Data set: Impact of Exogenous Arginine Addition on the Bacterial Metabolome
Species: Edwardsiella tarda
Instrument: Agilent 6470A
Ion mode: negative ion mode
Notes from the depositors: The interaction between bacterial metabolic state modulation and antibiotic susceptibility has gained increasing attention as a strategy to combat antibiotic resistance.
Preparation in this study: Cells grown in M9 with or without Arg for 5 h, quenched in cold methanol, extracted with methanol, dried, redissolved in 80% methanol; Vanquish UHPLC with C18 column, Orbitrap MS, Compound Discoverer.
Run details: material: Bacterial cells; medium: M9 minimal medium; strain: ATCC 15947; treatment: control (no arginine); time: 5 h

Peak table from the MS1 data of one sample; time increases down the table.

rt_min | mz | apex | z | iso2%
9.91 | 165.0908 | 1.9e6 | - | -
9.91 | 489.0589 | 1.9e6 | - | -
9.91 | 696.2710 | 1.7e6 | - | -
9.91 | 115.6170 | 1.6e6 | - | -
9.91 | 267.2636 | 7.7e5 | - | -
9.91 | 1421.8835 | 7.6e5 | - | -
9.91 | 123.0815 | 1.2e6 | - | -
9.91 | 914.5540 | 1.1e6 | - | -
9.91 | 267.2065 | 9.9e5 | - | -
9.92 | 397.2417 | 5.2e6 | 1 | -
9.92 | 1018.5382 | 9.5e5 | - | -
9.92 | 381.2039 | 9.5e5 | - | -
9.92 | 214.0477 | 8.0e5 | - | -
9.93 | 592.2331 | 2.1e6 | - | -
9.93 | 123.3279 | 2.1e6 | - | -
9.94 | 435.3574 | 2.9e6 | - | -
9.94 | 480.2725 | 2.3e6 | - | -
9.94 | 593.3292 | 1.9e6 | - | -
9.94 | 493.2438 | 1.2e6 | - | -
9.94 | 523.1776 | 1.2e6 | - | -
9.94 | 845.4945 | 1.2e6 | - | -
9.94 | 103.1751 | 7.6e5 | - | -
9.94 | 916.5681 | 4.8e6 | 1 | -
9.94 | 847.5116 | 2.8e6 | 1 | -
9.94 | 123.3306 | 1.0e6 | - | -
9.95 | 105.8151 | 2.8e6 | - | -
9.95 | 559.2251 | 2.3e6 | - | -
9.95 | 106.0635 | 2.0e6 | - | -
9.95 | 107.2982 | 1.6e6 | - | -
9.95 | 105.8163 | 1.1e6 | - | -
9.96 | 106.0656 | 9.9e5 | - | -
9.96 | 165.0395 | 9.4e5 | - | -
9.96 | 655.3642 | 3.9e6 | 1 | -
9.97 | 492.2734 | 4.8e6 | - | -
9.97 | 881.4926 | 4.3e6 | 1 | -
9.97 | 435.1461 | 3.7e6 | - | -
9.97 | 494.2891 | 2.2e6 | - | -
9.97 | 831.4819 | 1.1e6 | - | -
9.97 | 668.4737 | 8.2e5 | - | -
9.98 | 435.3266 | 5.9e6 | - | -
9.98 | 434.9114 | 2.0e6 | - | -
9.98 | 455.2383 | 1.3e6 | - | -
9.98 | 217.8836 | 8.6e5 | - | -
9.99 | 640.2171 | 2.5e6 | - | -
9.99 | 708.2059 | 1.0e6 | - | -
10.00 | 624.3513 | 3.8e6 | - | -
10.00 | 673.4832 | 1.1e6 | - | -
10.00 | 573.2333 | 1.2e6 | - | -
10.01 | 536.1759 | 3.2e6 | - | -
10.01 | 437.0892 | 1.8e6 | - | -
10.01 | 108.8347 | 1.7e6 | - | -
10.01 | 565.2093 | 1.5e6 | - | -
10.01 | 283.2636 | 1.3e6 | - | -
10.01 | 218.1288 | 6.5e5 | - | -
10.02 | 435.3575 | 4.8e6 | - | -
10.02 | 534.3179 | 3.4e6 | - | -
10.02 | 435.1566 | 3.3e6 | - | -
10.02 | 1029.4667 | 2.3e6 | 1 | -
10.02 | 435.5909 | 2.1e6 | - | -
10.02 | 520.2268 | 1.8e6 | - | -
10.02 | 437.7584 | 1.6e6 | - | -
10.02 | 506.2443 | 1.6e6 | - | -
10.02 | 605.3548 | 1.5e6 | - | -
10.02 | 217.8779 | 1.3e6 | - | -
10.02 | 136.9995 | 8.2e5 | - | -
10.02 | 158.9771 | 8.1e5 | - | -
10.03 | 438.9910 | 4.5e6 | - | -
10.03 | 433.5421 | 4.4e6 | - | -
10.03 | 108.9392 | 3.4e6 | - | -
10.03 | 432.5652 | 6.0e6 | - | -
10.03 | 108.7932 | 1.2e6 | - | -
10.03 | 178.9620 | 1.0e6 | - | -
10.03 | 875.5238 | 8.8e5 | - | -
10.04 | 961.4811 | 5.9e6 | 1 | 15
10.04 | 589.1830 | 2.0e6 | - | -
10.04 | 1329.7518 | 1.8e6 | - | -
10.04 | 1351.7336 | 1.5e6 | - | -
10.04 | 432.7658 | 1.4e6 | - | -
10.04 | 109.3163 | 1.0e6 | - | -
10.04 | 1307.7735 | 8.1e5 | - | -
10.04 | 116.9236 | 6.9e5 | - | -
10.04 | 435.1452 | 3.8e6 | - | -
10.04 | 436.3095 | 3.7e6 | - | -
10.04 | 108.8352 | 1.3e6 | - | -
10.04 | 110.9838 | 9.1e5 | - | -
10.05 | 434.6517 | 3.5e6 | - | -
10.05 | 435.8410 | 2.7e6 | - | -
10.05 | 843.1744 | 1.2e6 | - | -
10.05 | 1097.4528 | 9.1e5 | - | -
10.06 | 279.2323 | 4.4e6 | - | -
10.06 | 267.3175 | 1.9e6 | - | -
10.06 | 564.3311 | 1.6e6 | - | -
10.07 | 436.3188 | 2.0e6 | - | -
10.07 | 267.1507 | 1.4e6 | - | -
10.07 | 1026.5906 | 1.2e6 | - | -
10.07 | 347.2202 | 1.1e6 | - | -
10.07 | 492.2713 | 2.9e6 | - | -
10.07 | 649.2761 | 1.2e6 | - | -
10.08 | 280.2359 | 7.0e5 | - | -
10.08 | 267.2495 | 1.3e6 | - | -
10.08 | 1364.8238 | 8.8e5 | - | -
10.10 | 435.1563 | 2.0e6 | - | -
10.11 | 696.2711 | 2.5e6 | 1 | -
10.11 | 1007.6094 | 2.4e6 | 1 | -
10.11 | 1018.5397 | 1.7e6 | - | -
10.11 | 520.3019 | 1.5e6 | - | -
10.11 | 764.2606 | 8.4e5 | - | -
10.11 | 115.7311 | 8.3e5 | - | -
10.11 | 232.1427 | 7.8e5 | - | -
10.12 | 493.3326 | 5.7e6 | - | -
10.12 | 123.3280 | 3.9e6 | - | -
10.12 | 493.3463 | 3.0e6 | - | -
10.12 | 103.1750 | 2.4e6 | - | -
10.12 | 115.6171 | 2.3e6 | - | -
10.12 | 489.0567 | 2.2e6 | - | -
10.12 | 123.3309 | 1.6e6 | - | -
10.12 | 914.5546 | 1.1e6 | - | -
10.12 | 103.2866 | 1.0e6 | - | -
10.12 | 196.0370 | 9.0e5 | - | -
10.12 | 123.5787 | 8.0e5 | - | -
10.13 | 492.5222 | 4.8e6 | 1 | -
10.13 | 436.4320 | 3.5e6 | - | -
10.13 | 1421.8838 | 2.8e6 | 1 | -
10.13 | 109.0673 | 1.3e6 | - | -
10.14 | 628.2848 | 5.2e6 | 1 | -
10.15 | 434.6497 | 2.3e6 | - | -
10.15 | 455.2389 | 1.2e6 | - | -
10.15 | 436.3208 | 9.8e5 | - | -
10.15 | 1019.5401 | 8.8e5 | - | -
10.16 | 435.1679 | 3.8e6 | - | -
10.16 | 495.5916 | 2.7e6 | - | -
10.16 | 1386.8083 | 1.8e6 | 1 | -
10.16 | 942.5846 | 1.4e6 | 1 | -
10.16 | 115.9431 | 9.3e5 | - | -
10.16 | 115.8970 | 9.1e5 | - | -
10.17 | 438.9925 | 2.6e6 | - | -
10.18 | 637.3120 | 8.5e5 | - | -
10.19 | 436.3096 | 1.9e6 | - | -
10.19 | 267.2162 | 1.0e6 | - | -
10.19 | 446.9057 | 8.8e5 | - | -
10.19 | 861.5178 | 7.1e5 | - | -
10.19 | 435.1462 | 2.8e6 | - | -
10.19 | 435.3664 | 2.3e6 | - | -
10.20 | 592.3248 | 9.0e5 | - | -
10.21 | 436.4154 | 4.8e6 | - | -
10.21 | 325.2383 | 1.9e6 | - | -
10.21 | 1030.4713 | 9.6e5 | - | -
10.21 | 494.2113 | 9.2e5 | - | -
10.21 | 437.0813 | 9.0e5 | - | -
10.21 | 1419.7213 | 7.4e5 | - | -
10.21 | 435.8459 | 2.7e6 | - | -
10.21 | 916.5680 | 2.6e6 | 1 | -
10.21 | 130.9453 | 1.2e6 | - | -
10.21 | 611.3811 | 1.1e6 | - | -
10.22 | 437.9635 | 3.6e6 | - | -
10.22 | 432.5645 | 3.6e6 | - | -
10.22 | 108.9392 | 1.9e6 | - | -
10.22 | 573.2330 | 1.4e6 | - | -
10.22 | 224.7896 | 1.2e6 | - | -
10.22 | 537.1759 | 7.2e5 | - | -
10.22 | 393.2032 | 6.6e5 | - | -
10.23 | 775.1883 | 2.7e6 | - | -
10.23 | 548.2942 | 1.9e6 | - | -
10.23 | 283.2636 | 9.2e5 | - | -
10.23 | 514.8903 | 8.4e5 | - | -
10.23 | 961.4815 | 5.1e6 | 1 | 16
10.23 | 510.2905 | 4.5e6 | - | -
10.23 | 1029.4669 | 2.6e6 | - | -
10.23 | 436.4321 | 2.2e6 | - | -
10.23 | 1025.5851 | 1.6e6 | 1 | -
10.23 | 985.5562 | 1.5e6 | 1 | -
10.23 | 478.2916 | 1.5e6 | - | -
10.23 | 565.2090 | 1.4e6 | - | -
10.23 | 503.2825 | 1.3e6 | - | -
10.23 | 1351.7336 | 1.2e6 | - | -
10.23 | 506.2453 | 1.2e6 | - | -
10.23 | 437.7587 | 7.9e5 | - | -
10.24 | 436.0845 | 4.8e6 | 1 | -
10.24 | 708.2052 | 1.7e6 | - | -
10.24 | 627.3775 | 1.2e6 | - | -
10.24 | 503.0305 | 1.1e6 | - | -
10.25 | 130.9276 | 1.4e6 | - | -
10.25 | 633.1972 | 8.4e5 | - | -
10.26 | 519.2950 | 1.3e6 | - | -
10.26 | 1097.4547 | 1.0e6 | - | -
10.26 | 979.1506 | 8.1e5 | - | -
10.27 | 707.2019 | 5.4e6 | - | -
10.27 | 432.5639 | 2.5e6 | - | -
10.27 | 1352.7364 | 9.5e5 | - | -
10.27 | 1329.7520 | 9.0e5 | - | -
10.28 | 640.2173 | 3.0e6 | 1 | -
10.28 | 493.2086 | 3.9e6 | - | -
10.28 | 173.9251 | 1.7e6 | - | -
10.28 | 843.1762 | 1.5e6 | - | -
10.28 | 224.7862 | 1.0e6 | - | -
10.28 | 776.1920 | 8.9e5 | - | -
10.28 | 561.2985 | 8.8e5 | - | -
10.28 | 592.3250 | 7.1e5 | - | -
10.28 | 561.1973 | 1.1e6 | - | -
10.28 | 1165.4431 | 6.6e5 | - | -
10.29 | 495.2054 | 1.2e6 | - | -
10.29 | 911.1641 | 9.4e5 | - | -
10.30 | 436.1991 | 1.6e6 | - | -
10.30 | 115.9433 | 9.0e5 | - | -
10.30 | 130.9716 | 8.4e5 | - | -
10.31 | 389.2899 | 7.9e5 | - | -
10.32 | 675.1582 | 8.7e5 | - | -
10.32 | 929.4384 | 6.5e5 | - | -
10.33 | 108.9392 | 1.2e6 | - | -
10.33 | 607.1694 | 1.1e6 | - | -
10.33 | 550.3132 | 1.0e6 | - | -
10.33 | 267.2160 | 9.1e5 | - | -
10.33 | 472.1962 | 8.5e5 | - | -
10.33 | 423.4088 | 8.0e5 | - | -
10.33 | 224.7853 | 7.1e5 | - | -
10.33 | 337.2249 | 7.1e5 | - | -
10.34 | 313.2379 | 5.3e6 | 1 | -
10.34 | 725.4748 | 3.7e6 | 1 | -
10.34 | 557.4531 | 2.6e6 | 1 | -
10.34 | 793.4613 | 2.6e6 | 1 | -
10.34 | 396.1586 | 1.3e6 | - | -
10.34 | 605.4170 | 1.3e6 | - | -
10.34 | 861.4483 | 1.2e6 | 1 | -
10.34 | 580.2665 | 1.0e6 | - | -
10.34 | 397.1910 | 7.1e5 | - | -
10.34 | 482.2578 | 6.7e5 | - | -
10.34 | 403.2073 | 3.9e6 | 1 | -
10.34 | 539.1836 | 2.1e6 | - | -
10.34 | 267.1522 | 1.3e6 | - | -
10.34 | 625.4422 | 8.3e5 | - | -
10.34 | 503.0304 | 8.0e5 | - | -
10.35 | 471.1938 | 3.4e6 | - | -
10.35 | 367.1571 | 5.4e6 | 1 | -
10.35 | 423.2789 | 1.6e6 | - | -
10.35 | 267.2463 | 1.2e6 | - | -
10.35 | 519.2952 | 8.8e5 | - | -
10.36 | 503.2568 | 2.2e6 | - | -
10.36 | 436.4310 | 2.0e6 | - | -
10.36 | 352.2484 | 8.5e5 | - | -
10.36 | 436.3103 | 8.4e5 | - | -
10.36 | 655.4213 | 7.6e5 | - | -
10.36 | 432.5466 | 4.3e6 | - | -
10.36 | 423.2671 | 2.7e6 | - | -
10.36 | 115.9217 | 1.1e6 | - | -
10.36 | 224.7911 | 7.5e5 | - | -
10.38 | 437.9643 | 2.0e6 | - | -
10.38 | 606.4226 | 7.0e5 | - | -
10.40 | 506.3248 | 2.7e6 | 1 | -
10.40 | 436.4155 | 2.3e6 | - | -
10.40 | 113.9875 | 1.5e6 | - | -
10.40 | 881.4930 | 1.8e6 | 1 | -
10.40 | 299.2583 | 9.1e5 | - | -
10.41 | 435.4323 | 2.7e6 | - | -
10.41 | 485.2825 | 7.7e5 | - | -
10.41 | 850.4516 | 6.6e5 | - | -
10.42 | 713.4741 | 3.8e6 | - | -
10.42 | 423.0906 | 1.4e6 | - | -
10.42 | 118.9254 | 1.1e6 | - | -
10.42 | 409.1672 | 1.0e6 | - | -
10.42 | 130.9464 | 7.3e5 | - | -
10.43 | 511.4704 | 1.1e6 | - | -
10.43 | 340.2092 | 9.0e5 | - | -
10.43 | 528.1859 | 8.1e5 | - | -
10.44 | 533.4536 | 6.0e6 | 1 | -
10.44 | 301.2377 | 5.5e6 | 1 | -
10.44 | 459.1943 | 5.3e6 | 1 | -
10.44 | 781.4612 | 2.4e6 | 1 | -
10.44 | 601.4415 | 1.9e6 | 1 | -
10.44 | 669.4305 | 1.5e6 | 1 | -
10.44 | 313.1911 | 9.4e5 | - | -
10.45 | 714.4774 | 1.5e6 | - | -
10.45 | 849.4498 | 1.2e6 | - | -
10.45 | 385.1906 | 1.2e6 | - | -
10.45 | 737.4175 | 9.4e5 | - | -
10.45 | 453.1785 | 6.7e5 | - | -
10.45 | 701.4729 | 6.5e5 | - | -
10.46 | 435.0945 | 4.0e6 | - | -
10.46 | 527.1823 | 3.1e6 | - | -
10.46 | 423.4102 | 1.7e6 | - | -
10.46 | 595.1686 | 1.5e6 | - | -
10.46 | 663.1570 | 1.1e6 | - | -
10.46 | 503.2827 | 8.6e5 | - | -
10.47 | 118.9254 | 1.1e6 | - | -
10.48 | 384.1611 | 1.4e6 | - | -
10.48 | 424.2700 | 1.0e6 | - | -
10.49 | 503.2571 | 1.6e6 | - | -
10.49 | 423.0842 | 1.4e6 | - | -
10.49 | 475.3272 | 1.4e6 | - | -
10.49 | 159.9456 | 8.2e5 | - | -
10.49 | 106.0636 | 6.6e5 | - | -
10.50 | 105.8128 | 3.1e6 | - | -
10.50 | 775.1890 | 2.0e6 | 1 | -
10.50 | 585.4317 | 1.2e6 | 1 | -
10.50 | 843.1763 | 1.2e6 | - | -
10.50 | 911.1639 | 8.9e5 | - | -
10.50 | 425.8695 | 8.4e5 | - | -
10.50 | 949.4804 | 7.0e5 | - | -
10.51 | 118.9253 | 1.1e6 | - | -
10.51 | 531.2347 | 8.7e5 | - | -
10.52 | 464.2503 | 2.6e6 | - | -
10.52 | 481.2108 | 9.1e5 | - | -
10.52 | 145.9223 | 7.7e5 | - | -
10.52 | 435.1757 | 6.8e5 | - | -
10.53 | 423.2087 | 8.2e5 | - | -
10.53 | 433.2350 | 7.9e5 | - | -
10.53 | 138.0183 | 6.8e5 | - | -
10.54 | 506.3239 | 3.2e6 | 1 | -
10.54 | 420.6608 | 8.4e5 | - | -
10.54 | 559.2259 | 6.0e6 | - | -
10.54 | 423.2850 | 2.5e6 | - | -
10.54 | 477.3415 | 2.1e6 | 1 | -
10.54 | 436.4261 | 1.0e6 | - | -
10.55 | 105.8151 | 1.3e6 | - | -
10.55 | 423.3055 | 7.6e5 | - | -
10.56 | 449.2829 | 1.6e6 | - | -
10.56 | 695.2018 | 1.5e6 | 1 | -
10.56 | 426.2593 | 1.4e6 | - | -
10.56 | 423.2183 | 1.4e6 | - | -
10.56 | 115.9431 | 9.5e5 | - | -
10.56 | 113.0073 | 9.1e5 | - | -
10.56 | 471.2132 | 7.3e5 | - | -
10.57 | 393.2775 | 3.2e6 | 1 | 29
10.57 | 440.2221 | 1.8e6 | 1 | -
10.57 | 457.2253 | 1.6e6 | - | -
10.57 | 118.9254 | 1.2e6 | - | -
10.57 | 423.2945 | 1.2e6 | - | -
10.57 | 112.9632 | 7.4e5 | - | -
10.58 | 627.2134 | 2.9e6 | 1 | -
10.58 | 463.2066 | 1.4e6 | - | -
10.58 | 763.1887 | 7.8e5 | - | -
10.59 | 449.2302 | 7.4e5 | - | -
10.60 | 560.2293 | 1.4e6 | - | -
10.60 | 435.0727 | 1.4e6 | - | -
10.61 | 435.3072 | 1.3e6 | - | -
10.61 | 546.2839 | 9.0e5 | 1 | -
10.61 | 436.2896 | 7.3e5 | - | -
10.62 | 165.0396 | 3.0e6 | - | -
10.62 | 443.2466 | 2.0e6 | 1 | -
10.62 | 350.2392 | 9.5e5 | - | -
10.62 | 674.4774 | 9.4e5 | - | -
10.62 | 423.4240 | 7.1e5 | - | -
10.62 | 622.3346 | 6.8e5 | - | -
10.63 | 985.5553 | 1.4e6 | 1 | -
10.63 | 112.9619 | 9.8e5 | - | -
10.63 | 149.0082 | 9.7e5 | - | -
10.63 | 381.1728 | 8.3e5 | - | -
10.63 | 410.1752 | 6.4e5 | - | -
10.64 | 173.9250 | 2.4e6 | - | -
10.64 | 521.2864 | 1.6e6 | 1 | -
10.65 | 349.2354 | 4.4e6 | - | -
10.65 | 505.2795 | 2.0e6 | 2 | -
10.65 | 417.2223 | 1.0e6 | - | -
10.65 | 485.2098 | 8.2e5 | - | -
10.66 | 435.4279 | 1.6e6 | 1 | -
10.66 | 493.2762 | 1.2e6 | - | -
10.67 | 112.3167 | 1.7e6 | - | -
10.68 | 118.9254 | 1.5e6 | - | -
10.69 | 449.0927 | 9.7e5 | - | -
10.69 | 507.2244 | 7.5e5 | - | -
10.70 | 653.2295 | 2.7e6 | - | -
10.70 | 789.2053 | 8.1e5 | - | -
10.71 | 132.9469 | 1.9e6 | - | -
10.71 | 449.0839 | 7.6e5 | - | -
10.71 | 407.2464 | 7.3e5 | - | -
10.72 | 118.9254 | 2.0e6 | - | -
10.72 | 116.9320 | 6.4e5 | - | -
10.73 | 440.2226 | 2.6e6 | 1 | -
10.73 | 102.9306 | 1.8e6 | - | -
10.73 | 130.9168 | 1.4e6 | - | -
10.73 | 114.9886 | 1.1e6 | - | -
10.73 | 435.0938 | 1.0e6 | - | -
10.73 | 562.8980 | 8.9e5 | - | -
10.73 | 449.1022 | 6.8e5 | - | -
10.74 | 773.5885 | 5.7e6 | 1 | 19
10.74 | 269.2481 | 3.2e6 | 1 | -
10.74 | 283.2636 | 2.7e6 | 1 | -
10.74 | 239.0590 | 2.0e6 | - | -
10.74 | 473.2206 | 1.3e6 | 1 | -
10.74 | 112.9703 | 1.1e6 | - | -
10.74 | 313.0780 | 9.4e5 | - | -
10.74 | 780.5219 | 8.2e5 | 1 | -
10.75 | 223.0275 | 2.7e6 | - | -
10.75 | 113.0062 | 1.1e6 | - | -
10.76 | 133.9222 | 5.6e6 | 1 | -
10.76 | 117.9349 | 2.0e6 | - | -
10.76 | 792.8610 | 1.9e6 | - | -
10.76 | 134.9204 | 1.5e6 | - | -
10.76 | 657.8885 | 7.7e5 | 1 | -
10.77 | 283.1099 | 2.5e6 | 1 | -
10.77 | 654.2326 | 9.5e5 | - | -
10.78 | 521.9122 | 1.2e6 | - | -
10.78 | 435.4111 | 8.0e5 | - | -
10.81 | 724.8731 | 3.3e6 | - | -
10.82 | 492.2725 | 5.7e6 | 2 | -
10.82 | 489.2225 | 2.7e6 | 1 | -
10.82 | 391.2253 | 7.7e5 | - | -
10.83 | 435.0861 | 1.1e6 | - | -
10.84 | 112.9623 | 1.1e6 | - | -
10.84 | 112.9797 | 6.4e5 | - | -
10.87 | 118.9254 | 1.1e6 | - | -
